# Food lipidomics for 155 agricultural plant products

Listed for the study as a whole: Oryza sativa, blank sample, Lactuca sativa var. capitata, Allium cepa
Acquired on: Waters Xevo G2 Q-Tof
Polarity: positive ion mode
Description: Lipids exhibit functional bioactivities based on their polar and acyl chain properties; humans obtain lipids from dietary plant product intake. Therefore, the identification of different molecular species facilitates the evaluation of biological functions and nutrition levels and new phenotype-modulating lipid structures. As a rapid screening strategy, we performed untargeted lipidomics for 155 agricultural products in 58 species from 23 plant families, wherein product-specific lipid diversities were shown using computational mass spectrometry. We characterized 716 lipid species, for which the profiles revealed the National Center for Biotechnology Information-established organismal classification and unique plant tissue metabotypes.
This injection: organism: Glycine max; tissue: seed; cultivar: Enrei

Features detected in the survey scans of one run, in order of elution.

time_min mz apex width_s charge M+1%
12.60 195.124 7.1e2 7 - -
12.61 151.090 9.2e2 2 - -
12.61 371.314 8.2e2 4 - -
12.61 244.158 6.0e2 3 - -
12.61 427.371 1.7e3 2 - -
12.61 422.331 6.3e2 1 - -
12.62 201.109 6.6e2 2 - -
12.62 205.090 5.8e2 3 - -
12.62 260.158 5.5e2 1 - -
12.62 188.959 1.9e3 46 - -
12.62 169.086 1.1e3 9 - -
12.62 139.050 5.8e2 2 - -
12.63 371.306 5.6e2 3 - -
12.63 903.807 8.2e2 2 - -
12.63 155.111 6.2e2 1 - -
12.63 213.146 6.0e2 4 - -
12.64 117.091 6.2e2 4 - -
12.64 449.340 8.7e2 3 - -
12.64 309.224 6.9e2 1 - -
12.64 444.401 6.4e2 3 - -
12.65 399.347 1.0e3 5 1 36
12.65 213.117 6.7e2 2 - -
12.65 872.759 5.8e2 2 - -
12.65 166.957 5.6e2 4 - -
12.65 197.159 6.1e2 2 - -
12.66 900.804 9.5e2 3 - -
12.66 450.344 7.7e2 2 - -
12.66 164.955 7.0e2 2 - -
12.66 169.089 1.6e3 1 - -
12.66 193.145 1.2e3 5 - -
12.66 129.107 7.6e2 1 - -
12.67 427.379 1.5e3 4 - -
12.67 237.170 9.2e2 2 - -
12.67 251.188 1.3e3 3 - -
12.67 193.141 1.2e3 2 - -
12.67 205.085 8.7e2 3 - -
12.67 185.117 6.9e2 1 - -
12.68 141.090 5.7e2 4 - -
12.68 227.127 1.4e3 7 - -
12.68 898.785 1.3e3 1 - -
12.68 902.824 1.2e3 2 - -
12.68 900.790 1.0e3 7 1 72
12.68 155.106 9.9e2 7 - -
12.68 876.786 7.2e2 2 - -
12.68 896.775 7.0e2 5 - -
12.68 243.120 5.9e2 3 - -
12.68 185.079 8.5e2 2 - -
12.68 182.190 7.7e2 1 - -
12.68 115.070 7.2e2 1 - -
12.69 167.105 8.1e2 2 - -
12.69 101.059 7.6e2 1 - -
12.69 195.121 6.7e2 3 - -
12.69 716.509 6.0e2 3 - -
12.70 898.800 5.6e2 1 - -
12.70 251.184 1.4e3 1 - -
12.70 103.114 8.2e2 3 - -
12.70 157.088 7.7e2 1 - -
12.70 450.351 7.1e2 1 - -
12.71 392.284 1.9e3 2 - -
12.71 190.956 1.2e3 4 - -
12.71 185.116 7.9e2 2 - -
12.71 253.137 6.9e2 2 - -
12.71 255.155 7.4e2 3 - -
12.71 207.162 7.1e2 4 - -
12.71 293.202 5.6e2 2 - -
12.71 156.111 6.3e2 3 - -
12.72 279.161 2.1e3 10 - -
12.72 205.084 1.0e3 2 - -
12.72 876.796 5.8e2 2 - -
12.72 428.384 8.6e2 2 - -
12.72 227.204 6.2e2 2 - -
12.73 183.096 9.7e2 2 - -
12.73 111.092 7.0e2 1 - -
12.73 413.267 9.7e2 9 - -
12.74 371.308 9.9e2 1 - -
12.74 228.197 1.9e3 7 1 22
12.74 269.143 5.7e2 4 - -
12.75 251.186 1.9e3 9 - -
12.75 427.378 1.2e3 4 - -
12.75 246.163 8.5e2 2 - -
12.75 171.148 1.3e3 3 - -
12.75 225.112 6.3e2 3 - -
12.75 101.059 6.1e2 9 - -
12.76 239.128 6.4e2 4 - -
12.77 229.146 7.9e2 9 - -
12.77 182.191 6.8e2 2 - -
12.77 904.829 1.0e3 2 - -
12.77 690.502 9.1e2 7 - -
12.78 894.745 9.4e2 2 - -
12.78 151.100 8.8e2 2 - -
12.78 876.798 2.2e3 2 - -
12.78 901.795 2.0e3 2 - -
12.78 227.130 1.4e3 5 - -
12.78 195.131 1.3e3 2 - -
12.78 171.151 9.9e2 12 - -
12.79 139.057 6.3e2 3 - -
12.79 309.225 6.1e2 2 - -
12.79 209.119 5.6e2 2 - -
12.80 169.086 1.7e3 7 - -
12.80 228.199 1.5e3 3 - -
12.80 129.106 1.0e3 2 - -
12.80 318.185 1.0e3 1 - -
12.80 213.111 7.9e2 2 - -
12.80 267.158 7.0e2 3 - -
12.80 260.157 7.0e2 2 - -
12.80 239.134 7.0e2 1 - -
12.80 244.155 6.6e2 3 - -
12.81 392.281 1.3e3 5 - -
12.81 185.120 6.7e2 3 - -
12.81 205.080 6.0e2 2 - -
12.81 119.088 5.9e2 1 - -
12.81 141.092 5.7e2 5 - -
12.81 262.166 5.6e2 2 - -
12.82 193.144 1.1e3 1 - -
12.82 155.108 8.8e2 4 - -
12.82 115.077 7.6e2 3 - -
12.82 288.181 7.0e2 5 - -
12.83 211.098 7.9e2 2 - -
12.83 151.099 7.9e2 6 - -
12.83 260.153 7.6e2 4 - -
12.83 185.116 6.6e2 5 - -
12.83 128.104 5.7e2 1 - -
12.83 187.100 7.0e2 2 - -
12.83 185.084 6.7e2 5 - -
12.83 215.165 5.6e2 2 - -
12.83 228.198 2.0e3 5 - -
12.83 241.144 9.2e2 2 - -
12.84 201.113 9.0e2 4 - -
12.84 274.165 6.8e2 6 - -
12.84 195.139 7.8e2 2 - -
12.84 211.093 7.1e2 2 - -
12.84 271.160 6.2e2 2 - -
12.85 190.960 1.7e3 17 - -
12.85 213.116 9.1e2 2 - -
12.85 119.092 6.8e2 2 - -
12.85 157.087 1.2e3 3 - -
12.85 318.188 5.7e2 3 - -
12.86 129.103 1.2e3 6 - -
12.86 149.027 1.0e3 3 - -
12.86 896.771 9.5e2 3 1 68
12.86 195.128 7.4e2 2 - -
12.86 874.784 7.1e2 2 - -
12.86 873.772 6.3e2 1 - -
12.86 181.123 5.8e2 1 - -
12.86 195.104 5.7e2 3 - -
12.87 130.161 6.9e2 6 - -
12.87 166.958 6.0e2 2 - -
12.87 209.118 9.0e2 2 - -
12.87 167.107 8.3e2 3 - -
12.87 225.118 6.9e2 2 - -
12.87 179.107 6.1e2 2 - -
12.87 899.764 7.0e2 2 - -
12.87 153.091 6.4e2 3 - -
12.87 900.799 5.8e2 3 - -
12.88 197.118 6.2e2 4 - -
12.88 171.143 9.4e2 3 - -
12.88 155.107 6.5e2 3 - -
12.88 195.119 6.5e2 4 - -
12.88 223.133 6.2e2 2 - -
12.88 199.170 5.9e2 3 - -
12.89 245.140 6.6e2 3 - -
12.89 255.126 5.9e2 4 - -
12.89 225.113 1.1e3 5 - -
12.89 229.144 9.6e2 7 - -
12.89 187.100 7.3e2 3 - -
12.89 209.115 5.6e2 1 - -
12.90 201.114 8.8e2 8 - -
12.90 139.078 6.7e2 4 - -
12.90 217.111 6.6e2 3 - -
12.90 141.090 5.8e2 3 - -
12.90 690.503 6.8e2 4 - -
12.90 229.103 9.6e2 2 - -
12.90 157.090 6.2e2 2 - -
12.91 253.143 9.3e2 3 - -
12.91 288.184 8.2e2 2 - -
12.91 213.113 7.8e2 1 - -
12.91 157.134 6.7e2 2 - -
12.91 251.186 1.1e3 4 - -
12.91 193.148 1.0e3 2 - -
12.92 183.103 1.5e3 17 - -
12.92 197.120 8.9e2 4 - -
12.93 271.191 7.7e2 1 - -
12.93 193.143 1.1e3 1 - -
12.93 213.154 7.2e2 7 - -
12.94 123.083 8.1e2 2 - -
12.94 274.171 7.2e2 2 - -
12.94 246.176 6.7e2 2 - -
12.94 201.118 6.5e2 2 - -
12.94 237.150 6.5e2 4 - -
12.95 195.124 8.7e2 3 - -
12.95 239.128 8.4e2 10 - -
12.95 269.249 5.9e2 2 - -
12.95 267.125 5.7e2 1 - -
12.96 113.064 6.9e2 2 - -
12.96 207.166 5.9e2 4 - -
12.96 193.125 5.8e2 2 - -
12.96 251.183 1.2e3 3 - -
12.97 185.120 9.3e2 3 - -
12.97 225.107 6.3e2 3 - -
12.97 169.088 2.1e3 14 - -
12.97 139.051 1.1e3 9 - -
12.97 156.079 1.0e3 9 - -
12.97 269.138 8.4e2 5 - -
12.97 115.077 7.8e2 2 - -
12.97 169.122 7.3e2 2 - -
12.98 288.178 5.9e2 3 - -
12.98 205.082 5.5e2 2 - -
12.98 246.169 9.0e2 3 - -
12.98 123.080 6.6e2 4 - -
12.99 186.047 6.1e2 5 - -
12.99 182.192 5.7e2 2 - -
12.99 223.135 5.7e2 1 - -
12.99 195.141 7.3e2 4 - -
12.99 211.102 6.7e2 3 - -
12.99 255.200 6.3e2 1 - -
13.00 139.055 8.4e2 1 - -
13.00 156.075 7.6e2 2 - -
13.00 241.102 6.6e2 1 - -
13.00 251.127 6.4e2 4 - -
13.00 211.097 9.9e2 6 - -
13.00 157.130 6.2e2 2 - -
13.00 253.141 6.2e2 3 - -
13.01 213.112 1.0e3 1 - -
13.01 241.147 5.8e2 4 - -
13.01 267.121 8.7e2 5 - -
13.01 115.075 8.5e2 2 - -
13.01 213.147 6.1e2 3 - -
13.02 228.197 1.5e3 6 - -
13.02 171.103 1.0e3 5 - -
13.02 129.101 7.8e2 3 - -
13.02 245.140 7.0e2 2 - -
13.02 234.131 6.7e2 2 - -
13.02 185.120 8.3e2 6 - -
13.02 101.060 5.5e2 3 - -
13.03 243.123 8.1e2 3 - -
13.03 186.049 7.4e2 2 - -
13.03 139.045 6.7e2 3 - -
13.03 288.179 1.1e3 8 - -
13.03 129.103 9.6e2 18 - -
13.03 119.091 8.1e2 7 - -
13.03 201.112 6.8e2 2 - -
13.04 169.085 1.9e3 3 - -
13.04 115.081 7.2e2 2 - -
13.04 229.145 1.5e3 5 - -
13.04 149.023 6.4e2 5 - -
13.04 215.127 5.8e2 1 - -
13.04 260.150 1.1e3 6 - -
13.05 251.130 9.6e2 3 - -
13.05 304.180 7.5e2 3 - -
13.05 137.098 6.6e2 2 - -
13.05 246.172 9.6e2 2 - -
13.05 241.152 7.0e2 2 - -
13.06 209.119 9.2e2 4 - -
13.06 213.149 8.0e2 2 - -
13.06 171.150 1.2e3 7 - -
13.06 253.144 9.2e2 3 - -
13.06 211.100 8.2e2 7 - -
13.06 195.101 7.4e2 2 - -
13.06 207.135 5.9e2 2 - -
13.07 237.147 5.6e2 2 - -
13.07 211.135 1.8e3 7 - -
13.07 271.190 5.7e2 2 - -
13.07 223.132 9.7e2 2 - -
13.07 267.159 7.6e2 3 - -
13.07 276.142 6.4e2 2 - -
13.07 193.124 6.0e2 3 - -
13.08 195.140 1.1e3 2 - -
13.08 269.138 9.9e2 4 - -
13.08 171.154 8.6e2 2 - -
13.08 391.284 8.2e2 2 - -
13.08 201.117 7.6e2 3 - -
13.08 123.084 7.2e2 3 - -
13.08 165.094 6.2e2 4 - -
13.09 239.096 9.3e2 1 - -
13.09 265.149 7.5e2 1 - -
13.09 193.140 6.6e2 2 - -
13.09 239.130 8.1e2 8 - -
13.09 244.153 6.7e2 2 - -
13.09 155.074 5.6e2 1 - -
13.10 190.958 1.7e3 9 - -
13.10 262.166 1.1e3 3 - -
13.10 179.109 6.8e2 3 - -
13.10 205.086 5.8e2 1 - -
13.10 239.126 5.8e2 3 - -
13.10 267.118 5.7e2 4 - -
13.11 139.051 1.2e3 2 - -
13.11 155.108 8.4e2 12 - -
13.11 167.108 7.7e2 14 - -
13.11 283.152 7.1e2 2 - -
13.11 141.093 6.9e2 6 - -
13.11 391.284 7.8e2 7 - -
13.11 257.146 6.1e2 3 - -
13.11 274.167 6.0e2 8 - -
13.11 153.096 5.9e2 3 - -
13.11 248.148 5.6e2 5 - -
13.12 269.142 1.0e3 2 - -
13.12 253.142 8.8e2 6 - -
13.14 267.149 8.0e2 3 - -
13.14 223.135 7.2e2 7 - -
13.14 279.158 5.9e2 4 - -
13.14 125.064 9.6e2 4 - -
13.14 269.138 8.1e2 10 - -
13.14 197.154 6.2e2 3 - -
13.14 111.078 6.0e2 3 - -
13.15 267.118 8.3e2 3 - -
13.15 255.124 7.6e2 5 - -
13.16 213.108 1.1e3 4 - -
13.16 127.077 7.4e2 11 - -
13.16 134.119 5.8e2 5 - -
13.16 195.124 9.3e2 4 - -
13.16 171.102 9.3e2 10 - -
13.16 129.098 8.1e2 4 - -
13.16 251.129 5.7e2 6 - -
13.17 147.930 1.6e3 8 - -
13.17 141.092 7.2e2 5 - -
13.17 103.108 6.4e2 3 - -
13.18 201.113 1.0e3 6 - -
13.18 309.137 6.5e2 3 - -
13.19 111.089 8.5e2 4 - -
13.19 130.160 7.4e2 2 - -
13.19 103.956 1.8e3 19 - -
13.20 211.132 2.1e3 11 1 15
13.20 197.118 9.6e2 20 - -
13.20 262.170 5.6e2 5 - -
13.20 225.113 1.3e3 21 - -
13.20 243.124 5.9e2 11 - -
13.21 153.092 7.3e2 16 - -
13.21 179.109 7.0e2 4 - -
13.21 185.078 6.3e2 5 - -
13.21 304.173 6.0e2 10 - -
13.22 185.082 7.3e2 9 - -
13.22 251.127 6.9e2 9 - -
13.22 244.157 6.8e2 7 - -
13.22 101.058 6.3e2 6 - -
13.23 155.105 1.1e3 3 - -
13.23 195.102 1.0e3 6 - -
13.24 211.096 1.1e3 6 - -
13.24 267.126 7.7e2 3 - -
13.24 193.145 6.2e2 4 - -
13.25 239.128 8.6e2 6 - -
13.25 253.145 7.0e2 3 - -
13.26 213.112 1.1e3 7 - -
13.26 229.144 8.8e2 12 - -
13.27 105.955 9.0e2 11 - -
13.27 257.139 7.9e2 8 - -
13.27 153.094 6.8e2 3 - -
13.28 239.167 7.5e2 2 - -
13.28 391.291 6.7e2 3 - -
13.28 241.177 6.3e2 5 - -
13.29 165.093 8.3e2 6 - -
13.29 185.117 8.3e2 12 - -
13.29 115.079 6.5e2 3 - -
13.29 253.173 5.9e2 2 - -
13.29 218.141 5.8e2 4 - -
13.29 246.168 1.2e3 3 - -
13.29 244.158 9.2e2 1 - -
13.29 111.080 6.0e2 11 - -
13.29 199.097 5.7e2 4 - -
13.30 211.134 1.8e3 12 1 20
13.30 288.184 1.1e3 4 - -
13.30 255.157 7.3e2 6 - -
13.30 271.150 6.4e2 5 - -
13.30 193.149 5.6e2 5 - -
13.32 171.149 9.0e2 5 - -
13.32 267.118 6.6e2 2 - -
13.32 239.161 5.9e2 4 - -
13.32 267.145 5.8e2 2 - -
13.33 188.952 9.1e2 4 - -
13.33 225.110 8.0e2 3 - -
13.33 179.106 7.9e2 3 - -
13.33 279.163 7.1e2 2 - -
13.33 201.114 1.2e3 7 - -
13.33 153.090 7.1e2 3 - -
13.33 239.125 6.4e2 2 - -
13.33 151.099 5.8e2 5 - -
13.33 285.167 5.8e2 6 - -
13.34 229.143 1.2e3 2 - -
13.34 155.109 1.2e3 5 - -
13.34 209.114 1.1e3 2 - -
13.34 283.157 6.2e2 2 - -
13.35 274.160 7.7e2 1 - -
13.35 139.051 1.1e3 4 - -
13.36 269.136 8.5e2 4 - -
13.36 269.174 7.0e2 8 - -
13.36 237.149 5.8e2 2 - -
13.36 260.151 9.3e2 17 - -
13.36 262.164 7.7e2 14 - -
13.36 181.088 6.7e2 2 - -
13.36 276.148 6.6e2 1 - -
13.36 255.120 9.1e2 3 - -
13.37 213.111 1.8e3 2 - -
13.37 318.192 7.0e2 4 - -
13.37 251.122 6.1e2 5 - -
13.37 243.122 5.6e2 2 - -
13.37 213.147 8.3e2 9 - -
13.37 274.166 7.4e2 2 - -
13.37 229.107 6.7e2 6 - -
13.37 215.160 6.4e2 2 - -
13.38 183.099 1.4e3 3 - -
13.38 228.205 8.6e2 3 - -
